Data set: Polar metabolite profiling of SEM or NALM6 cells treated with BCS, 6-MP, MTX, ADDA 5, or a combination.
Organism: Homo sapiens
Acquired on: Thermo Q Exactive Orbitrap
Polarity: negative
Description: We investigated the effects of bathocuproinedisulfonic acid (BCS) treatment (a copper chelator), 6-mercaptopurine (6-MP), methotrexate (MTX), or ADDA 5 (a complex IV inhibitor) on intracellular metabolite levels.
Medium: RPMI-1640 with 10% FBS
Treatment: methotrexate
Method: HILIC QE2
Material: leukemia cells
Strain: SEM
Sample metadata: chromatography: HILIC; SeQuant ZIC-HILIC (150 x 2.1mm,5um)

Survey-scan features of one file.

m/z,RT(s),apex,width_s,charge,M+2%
244.974,448,2.2e5,4,-,-
96.009,448,2.1e5,7,-,-
410.960,448,2.0e5,14,-,-
273.977,449,1.3e6,4,1,7
303.975,449,1.0e6,4,1,-
232.974,449,5.2e5,4,-,-
261.981,449,4.6e5,4,-,-
242.982,449,4.2e5,4,-,-
233.982,449,3.5e5,4,-,-
260.992,450,1.4e6,6,-,-
205.987,450,5.5e5,9,-,-
258.978,450,4.0e5,5,-,-
245.982,450,3.0e5,9,-,-
485.079,452,5.9e5,4,-,-
460.079,452,3.1e5,4,-,-
397.042,453,8.1e5,7,-,-
245.016,453,2.9e5,9,-,-
394.757,453,2.6e5,16,-,-
276.988,454,2.8e6,4,1,11
213.992,454,5.6e5,10,-,-
230.991,454,4.2e5,4,-,-
242.982,454,3.0e5,3,-,-
689.028,455,2.1e5,12,1,-
180.068,456,1.8e6,10,1,-
152.037,456,8.2e5,10,-,-
255.233,456,7.5e5,8,1,-
230.068,456,7.2e5,7,-,-
273.073,456,6.5e5,7,-,-
123.016,456,5.8e5,9,-,-
342.095,456,5.8e5,8,-,-
247.046,456,5.4e5,7,-,-
389.074,456,4.2e5,7,1,19
183.079,456,3.7e5,7,-,-
164.990,456,2.7e5,9,-,-
258.062,456,2.7e5,7,-,-
185.058,456,2.4e5,9,-,-
243.051,457,8.1e5,10,1,-
301.068,457,4.1e5,7,-,-
385.089,457,3.2e5,8,-,-
297.047,457,2.1e5,8,-,-
138.021,457,2.9e6,21,1,-
190.095,457,2.9e6,10,-,-
99.009,457,1.4e6,7,-,-
167.006,457,1.1e6,7,-,-
151.053,457,9.6e5,9,-,-
150.069,457,6.4e5,7,-,-
137.037,457,6.1e5,9,-,-
215.020,457,5.8e5,9,-,-
136.042,457,5.5e5,7,-,-
182.095,457,5.2e5,6,-,-
121.042,457,5.0e5,9,-,-
143.000,457,4.8e5,9,-,-
201.089,457,4.6e5,9,-,-
183.042,457,4.3e5,7,-,-
121.031,457,4.0e5,6,-,-
169.063,457,3.7e5,7,-,-
152.084,457,3.1e5,7,-,-
212.057,457,3.0e5,9,-,-
166.056,457,3.0e5,9,-,-
106.997,457,2.6e5,6,-,-
193.009,457,2.5e5,7,-,-
144.032,457,2.4e5,6,-,-
201.053,457,2.4e5,7,-,-
200.999,457,2.4e5,6,-,-
168.985,457,2.3e5,7,-,-
189.092,457,2.1e5,7,-,-
256.047,457,2.0e5,7,-,-
149.037,457,2.0e5,7,-,-
277.057,458,3.4e5,8,-,-
307.067,458,2.2e5,8,-,-
320.043,458,2.9e6,6,1,19
181.993,458,2.7e6,9,1,-
407.064,458,2.6e6,6,1,-
293.052,458,2.2e6,7,1,-
173.010,458,2.0e6,7,-,-
351.012,458,1.5e6,7,1,13
323.043,458,1.4e6,6,1,-
461.075,458,1.2e6,8,1,10
175.026,458,1.2e6,9,-,-
365.995,458,1.2e6,7,-,-
115.005,458,1.1e6,7,-,-
275.041,458,1.1e6,10,1,90
145.016,458,1.0e6,7,-,-
189.022,458,9.9e5,6,-,-
374.078,458,9.3e5,7,-,-
127.005,458,9.2e5,16,-,-
118.016,458,9.2e5,6,-,-
253.003,458,8.4e5,5,-,-
382.966,458,8.2e5,5,1,-
298.003,458,8.2e5,6,-,-
563.108,458,8.2e5,7,1,-
154.016,458,8.0e5,9,-,-
406.044,458,8.0e5,6,-,-
125.026,458,7.9e5,19,-,-
319.047,458,7.7e5,6,-,-
292.068,458,7.6e5,7,-,-
128.037,458,7.1e5,9,-,-
177.042,458,7.0e5,6,-,-
113.026,458,6.9e5,19,-,-
406.068,458,6.6e5,5,-,-
409.044,458,6.6e5,7,-,-
259.046,458,6.3e5,7,-,-
119.036,458,5.9e5,6,-,-
428.078,458,5.7e5,7,1,-
168.014,458,5.6e5,9,-,-
121.001,458,5.2e5,9,-,-
213.983,458,4.8e5,9,-,-
139.053,458,4.7e5,9,-,-
229.083,458,4.5e5,7,-,-
476.086,458,4.5e5,7,-,-
110.026,458,4.4e5,7,-,-
300.019,458,4.0e5,7,-,-
380.986,458,3.7e5,7,-,-
165.998,458,3.5e5,9,-,-
143.036,458,3.3e5,12,-,-
161.047,458,3.3e5,6,-,-
436.046,458,3.2e5,7,-,-
142.016,458,3.2e5,7,-,-
140.037,458,3.1e5,9,-,-
187.074,458,2.9e5,7,-,-
213.041,458,2.9e5,13,-,-
170.047,458,2.9e5,9,-,-
261.043,458,2.8e5,6,-,-
214.037,458,2.8e5,6,-,-
123.010,458,2.8e5,19,-,-
363.075,458,2.8e5,6,-,-
158.047,458,2.7e5,7,-,-
108.005,458,2.7e5,6,-,-
122.026,458,2.7e5,7,-,-
229.977,458,2.6e5,6,-,-
155.036,458,2.6e5,9,-,-
401.058,458,2.5e5,8,-,-
189.042,458,2.5e5,9,-,-
363.038,458,2.4e5,4,-,-
275.022,458,2.4e5,4,-,-
185.988,458,2.4e5,9,-,-
279.053,458,2.4e5,5,-,-
286.920,458,2.4e5,3,-,-
284.042,458,2.3e5,5,-,-
245.078,458,2.3e5,9,-,-
185.970,458,2.3e5,9,-,-
288.975,458,2.2e5,4,-,-
192.031,458,2.2e5,9,-,-
115.042,458,2.2e5,7,-,-
124.042,458,2.1e5,9,-,-
200.057,458,2.1e5,19,-,-
408.048,458,2.1e5,7,-,-
248.078,460,7.9e5,8,-,-
291.084,460,5.3e5,7,-,-
302.052,460,4.7e5,8,1,-
274.057,460,4.1e5,7,-,-
413.085,460,2.3e5,8,-,-
262.057,460,2.1e5,7,-,-
272.089,460,1.2e6,7,-,-
233.031,460,6.4e5,6,-,-
283.264,460,5.1e5,10,1,-
479.085,460,4.0e5,7,1,-
246.062,460,2.6e5,7,-,-
531.117,460,2.2e5,7,-,-
453.089,460,2.1e5,9,-,-
350.976,464,3.7e5,6,-,-
263.066,464,3.2e5,9,-,-
127.042,464,2.5e5,19,-,-
214.037,464,2.1e5,7,-,-
87.009,466,2.3e6,12,-,-
101.025,466,1.7e6,19,-,-
80.965,466,1.3e6,19,-,-
75.009,466,1.2e6,7,-,-
85.030,466,1.0e6,19,-,-
131.019,466,9.4e5,9,-,-
383.047,466,8.3e5,5,1,-
192.024,466,7.7e5,10,-,-
102.020,466,3.8e5,19,-,-
100.040,466,3.6e5,19,-,-
392.037,467,2.1e5,12,-,-
229.987,467,2.6e6,3,1,11
276.988,467,2.0e6,3,-,-
260.993,467,1.6e6,3,1,7
233.031,467,1.3e6,9,1,-
243.052,467,1.0e6,6,1,-
426.938,467,9.9e5,3,1,-
586.994,467,9.0e5,3,1,11
274.000,467,7.2e5,3,-,-
248.078,467,7.1e5,9,-,-
110.993,467,7.0e5,10,-,-
303.975,467,6.2e5,3,-,-
273.977,467,6.1e5,3,-,-
286.057,467,5.9e5,9,-,-
304.049,467,5.7e5,9,-,-
275.980,467,5.5e5,3,-,-
122.993,467,5.1e5,13,-,-
419.065,467,4.1e5,6,-,-
261.981,467,3.4e5,3,-,-
233.982,467,3.1e5,3,-,-
625.952,467,3.0e5,6,-,-
301.068,467,2.6e5,12,-,-
228.013,467,2.6e5,6,-,-
549.987,467,2.6e5,10,-,-
277.944,467,2.6e5,4,-,-
395.172,467,2.4e5,3,-,-
